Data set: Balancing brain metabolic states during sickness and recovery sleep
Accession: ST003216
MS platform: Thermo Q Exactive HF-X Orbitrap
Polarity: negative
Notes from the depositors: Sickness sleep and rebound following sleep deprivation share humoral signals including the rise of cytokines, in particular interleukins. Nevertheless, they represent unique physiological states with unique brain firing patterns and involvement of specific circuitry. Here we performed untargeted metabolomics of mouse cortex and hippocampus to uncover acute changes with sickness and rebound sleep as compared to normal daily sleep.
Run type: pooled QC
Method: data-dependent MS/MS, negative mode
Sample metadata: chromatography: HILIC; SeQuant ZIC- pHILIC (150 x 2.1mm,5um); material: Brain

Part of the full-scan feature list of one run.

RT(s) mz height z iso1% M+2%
112 174.957 5.6e6 - - -
112 138.020 4.2e6 - - -
112 102.056 1.0e6 - - -
114 75.009 2.3e6 - - -
114 222.947 8.2e5 - - -
115 118.927 1.4e6 - - -
115 274.882 7.1e5 - - -
116 134.895 2.7e6 - - -
116 195.906 1.0e6 1 11 -
117 114.934 3.0e6 - - -
117 84.009 1.7e6 - - -
117 96.970 1.2e6 - - -
117 75.003 6.1e5 - - -
117 272.883 6.0e5 - - -
118 77.013 2.1e6 - - -
118 328.016 8.7e5 - - -
119 136.892 9.9e5 - - -
119 116.938 5.0e5 - - -
122 116.930 1.1e6 - - -
122 157.123 5.3e6 - - -
122 121.029 4.9e6 - - -
122 138.019 4.0e6 - - -
122 114.934 3.7e6 - - -
122 129.092 2.9e6 - - -
122 205.895 5.2e5 - - -
123 75.007 4.6e6 - - -
123 73.029 2.5e6 - - -
123 557.152 5.5e5 1 43 -
125 134.895 3.5e6 - - -
126 101.061 5.2e6 - - -
126 294.831 4.6e6 1 27 6
126 316.779 4.5e6 - - -
126 217.854 2.8e6 - - -
126 73.029 2.3e6 - - -
126 214.859 1.2e6 - - -
126 292.837 5.3e5 - - -
126 314.785 7.1e5 - - -
126 116.939 6.7e5 - - -
129 114.934 3.6e6 - - -
129 73.030 2.4e6 - - -
130 115.076 5.5e6 - - -
130 317.779 1.7e6 - - -
130 416.704 7.4e5 - - -
130 394.756 5.7e5 - - -
130 427.941 5.3e5 - - -
130 114.935 3.4e6 - - -
130 218.852 6.1e5 - - -
131 143.915 2.0e6 - - -
132 116.934 9.7e5 - - -
133 93.034 4.8e6 - - -
133 151.040 9.5e5 - - -
133 121.029 4.6e6 - - -
134 73.030 2.6e6 - - -
134 84.009 2.1e6 - - -
134 171.139 2.1e6 - - -
134 116.934 1.0e6 - - -
135 106.041 1.3e6 - - -
135 152.035 6.2e5 - - -
136 157.123 5.6e6 - - -
136 115.921 1.3e6 - - -
136 105.936 5.0e5 - - -
137 138.020 4.4e6 - - -
137 89.024 2.7e6 - - -
137 116.919 5.3e5 - - -
138 74.997 1.2e6 - - -
140 143.108 4.4e6 - - -
141 115.076 5.9e6 - - -
141 101.061 5.0e6 - - -
141 87.045 4.3e6 - - -
141 116.934 9.4e5 - - -
141 150.004 4.7e5 - - -
142 121.029 4.9e6 - - -
142 143.108 4.1e6 - - -
143 138.019 4.2e6 - - -
143 114.934 4.1e6 - - -
143 74.997 8.8e5 - - -
144 93.034 4.7e6 - - -
144 220.147 7.3e5 - - -
145 75.014 3.3e6 - - -
145 121.041 1.3e6 - - -
147 77.013 3.8e6 - - -
147 118.927 2.2e6 - - -
147 116.934 9.1e5 - - -
150 115.076 5.8e6 - - -
150 143.108 3.8e6 - - -
150 130.944 2.6e6 - - -
151 115.921 2.4e6 - - -
151 171.139 2.1e6 - - -
152 255.233 5.2e6 - - -
152 121.029 5.2e6 - - -
152 157.123 5.1e6 - - -
152 114.936 5.0e6 - - -
152 93.034 4.9e6 - - -
153 81.046 1.2e6 - - -
153 107.044 1.2e6 - - -
153 124.051 8.2e5 - - -
153 97.041 7.3e5 - - -
153 147.068 6.3e5 - - -
153 138.067 6.1e5 - - -
154 129.092 2.9e6 - - -
155 75.003 2.4e6 - - -
155 75.014 1.4e6 - - -
156 255.233 5.4e6 - - -
156 107.036 4.2e6 - - -
156 109.041 3.8e6 - - -
156 91.030 3.6e6 - - -
156 145.052 2.6e6 1 5 -
156 132.057 2.3e6 1 9 20
156 130.041 2.2e6 - - -
156 120.057 2.2e6 - - -
156 133.052 1.6e6 - - -
156 105.046 1.6e6 - - -
156 118.041 1.4e6 - - -
156 131.036 1.4e6 - - -
156 147.067 1.3e6 - - -
156 121.052 1.2e6 - - -
156 136.051 1.2e6 - - -
156 123.056 1.1e6 - - -
156 157.052 1.0e6 - - -
156 163.062 9.8e5 - - -
156 148.052 9.5e5 - - -
156 186.078 9.2e5 - - -
156 134.036 7.9e5 - - -
156 122.036 7.8e5 - - -
156 146.072 6.5e5 - - -
156 144.057 6.4e5 - - -
156 108.057 6.2e5 - - -
156 162.067 5.7e5 - - -
156 110.036 5.6e5 - - -
156 177.078 5.5e5 - - -
157 75.005 5.8e5 - - -
157 116.921 5.2e5 - - -
158 121.029 4.8e6 - - -
158 116.938 1.2e6 - - -
159 83.025 5.7e6 - - -
159 157.123 4.7e6 - - -
159 130.944 4.4e6 - - -
159 118.927 4.3e6 - - -
159 87.045 4.0e6 - - -
159 82.041 2.6e6 - - -
159 76.988 1.6e6 - - -
159 111.056 8.1e5 - - -
159 82.030 6.8e5 - - -
159 121.041 3.3e6 - - -
159 107.923 2.3e6 - - -
159 131.944 5.7e5 - - -
159 115.004 5.0e5 - - -
161 130.944 4.8e6 - - -
161 115.921 4.1e6 1 13 4
161 76.012 2.8e6 - - -
161 117.056 2.7e6 1 7 -
161 116.919 1.4e6 - - -
161 146.908 4.9e5 - - -
162 82.041 5.6e6 - - -
162 145.052 3.9e6 - - -
162 92.025 3.5e6 - - -
162 133.052 3.3e6 - - -
162 136.051 2.4e6 - - -
162 111.056 2.0e6 - - -
162 186.078 1.4e6 - - -
162 150.067 1.4e6 - - -
162 159.068 1.4e6 - - -
162 116.926 1.4e6 - - -
162 97.041 1.3e6 - - -
162 82.030 1.2e6 - - -
162 108.057 1.1e6 - - -
162 100.934 1.1e6 - - -
162 134.072 9.9e5 - - -
162 177.078 9.3e5 - - -
162 68.014 7.8e5 - - -
162 162.078 6.1e5 - - -
162 140.046 4.8e5 - - -
163 116.918 1.3e6 - - -
163 524.278 5.0e5 - - -
163 138.020 3.2e6 - - -
163 108.423 7.4e5 - - -
163 253.217 5.1e5 - - -
164 115.076 5.5e6 - - -
164 121.029 4.9e6 - - -
164 93.034 4.3e6 - - -
164 87.045 4.0e6 - - -
164 116.938 1.2e6 - - -
165 163.062 1.8e6 - - -
165 148.052 1.5e6 - - -
165 110.036 1.4e6 - - -
165 138.067 1.1e6 - - -
165 162.067 6.4e5 - - -
166 120.057 3.5e6 - - -
166 132.057 3.4e6 - - -
166 133.052 2.8e6 - - -
166 105.046 2.1e6 1 13 -
166 131.036 2.0e6 - - -
166 116.938 7.7e5 - - -
166 146.072 5.9e5 - - -
167 107.923 2.7e6 - - -
167 116.933 9.4e5 - - -
167 132.923 8.1e5 - - -
168 116.919 1.5e6 - - -
168 154.087 1.1e6 - - -
168 146.912 5.3e5 - - -
